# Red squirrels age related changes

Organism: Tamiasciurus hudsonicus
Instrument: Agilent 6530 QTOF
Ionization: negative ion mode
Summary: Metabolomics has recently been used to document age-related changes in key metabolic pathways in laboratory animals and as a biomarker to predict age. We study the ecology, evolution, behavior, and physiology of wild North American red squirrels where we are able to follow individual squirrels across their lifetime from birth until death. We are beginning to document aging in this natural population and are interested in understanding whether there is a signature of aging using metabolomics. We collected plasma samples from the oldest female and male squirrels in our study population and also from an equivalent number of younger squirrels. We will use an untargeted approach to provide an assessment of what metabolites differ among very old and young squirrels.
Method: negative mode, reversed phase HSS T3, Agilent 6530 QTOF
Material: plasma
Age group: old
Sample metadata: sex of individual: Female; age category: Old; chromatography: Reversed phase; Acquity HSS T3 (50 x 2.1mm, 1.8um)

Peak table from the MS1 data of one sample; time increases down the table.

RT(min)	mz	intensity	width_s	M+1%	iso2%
24.92	497.297	4.0e3	4	-	-
24.92	837.649	3.0e3	3	-	-
24.92	816.594	2.2e3	4	-	-
24.94	540.314	5.8e3	4	34	15
24.94	940.552	3.1e3	5	60	24
24.94	824.583	1.9e3	5	63	36
24.95	863.548	1.9e3	4	74	-
24.95	934.538	1.7e3	8	50	-
24.96	174.955	4.1e3	35	-	-
24.96	777.612	3.2e3	4	-	-
24.96	778.604	1.7e3	3	-	-
24.97	736.529	3.5e3	5	-	-
24.97	362.946	2.4e3	7	32	-
24.97	827.625	2.4e3	5	-	-
24.98	906.586	2.5e3	5	65	24
24.98	163.898	2.5e3	7	-	-
24.99	868.564	5.3e3	4	63	54
24.99	173.957	4.9e3	7	-	-
24.99	936.553	1.7e3	4	51	53
24.99	173.927	8.2e3	16	-	-
24.99	946.580	7.8e3	4	60	24
24.99	119.908	2.0e3	6	-	-
24.99	203.972	1.8e3	8	-	-
25.00	231.932	2.3e3	10	-	-
25.01	218.954	2.6e3	9	-	-
25.02	789.613	1.0e4	4	-	-
25.02	842.593	3.7e3	5	60	-
25.02	966.564	1.8e3	3	59	-
25.03	898.581	8.5e3	3	49	16
25.03	814.596	6.4e3	4	52	-
25.04	833.585	3.3e3	5	-	-
25.05	748.530	7.0e3	4	47	-
25.05	922.580	6.7e3	4	51	19
25.06	649.459	5.7e3	5	41	42
25.07	774.546	3.0e3	6	59	-
25.08	726.544	6.8e3	4	46	-
25.09	858.585	1.7e3	5	-	-
25.09	736.529	7.0e3	5	50	-
25.11	672.578	2.9e3	5	52	-
25.12	770.563	2.4e3	8	-	-
25.13	738.542	4.9e3	5	45	-
25.13	916.528	1.7e3	2	-	-
25.14	762.542	2.6e3	6	64	31
25.14	642.569	1.7e3	8	44	-
25.16	712.528	3.1e3	5	47	-
25.18	714.542	3.9e3	4	41	22
25.18	890.479	1.6e3	4	-	-
25.19	916.542	2.7e3	16	-	-
25.19	834.583	1.7e3	7	-	-
25.19	750.544	8.4e3	4	48	17
25.19	800.624	2.9e3	6	53	-
25.19	810.527	2.9e3	5	55	-
25.19	780.556	1.7e3	5	66	29
25.21	600.514	1.0e4	5	41	39
25.21	917.543	1.7e3	15	47	-
25.22	635.491	1.7e3	5	44	-
25.24	922.581	1.8e3	11	57	-
25.24	880.609	9.4e3	5	60	26
25.24	792.557	2.1e3	6	53	-
25.24	889.565	2.0e3	13	-	-
25.25	764.576	2.0e3	5	-	-
25.26	966.566	3.2e3	11	58	25
25.26	861.663	2.5e3	4	-	-
25.27	173.929	1.0e4	10	-	-
25.27	159.948	1.7e3	10	-	-
25.29	808.566	2.9e3	6	47	52
25.29	862.655	2.6e3	4	43	-
25.29	802.590	2.0e3	6	-	-
25.30	173.957	5.2e3	6	-	-
25.30	858.613	5.2e3	6	-	-
25.30	886.574	4.8e3	6	-	-
25.32	203.972	2.2e3	31	-	-
25.34	174.954	4.1e3	12	-	-
25.34	203.974	1.9e3	9	-	-
25.34	163.897	6.8e3	9	-	-
25.34	814.595	4.7e3	5	47	-
25.34	348.949	1.7e3	7	32	-
25.35	134.893	3.3e3	8	-	-
25.35	165.895	2.3e3	8	-	-
25.35	307.194	2.0e3	32	-	-
25.36	840.609	2.3e3	12	-	-
25.37	362.946	2.9e3	11	-	-
25.38	868.606	6.2e3	4	60	24
25.38	726.544	6.0e3	7	52	-
25.39	231.931	2.8e3	58	-	-
25.39	381.373	1.8e3	5	36	-
25.39	780.563	2.2e3	6	74	54
25.39	993.584	1.9e3	14	-	-
25.41	774.544	1.0e4	5	55	-
25.41	871.613	5.4e3	8	-	-
25.41	675.477	2.4e3	4	42	44
25.42	173.929	9.3e3	12	-	-
25.42	685.505	3.5e3	4	49	16
25.42	861.560	2.8e3	20	-	-
25.42	715.575	1.9e3	4	49	-
25.42	889.582	1.9e3	6	-	-
25.43	159.947	2.2e3	15	-	-
25.44	846.583	1.0e4	9	52	47
25.44	872.613	2.8e3	8	41	-
25.44	768.555	8.8e3	4	50	16
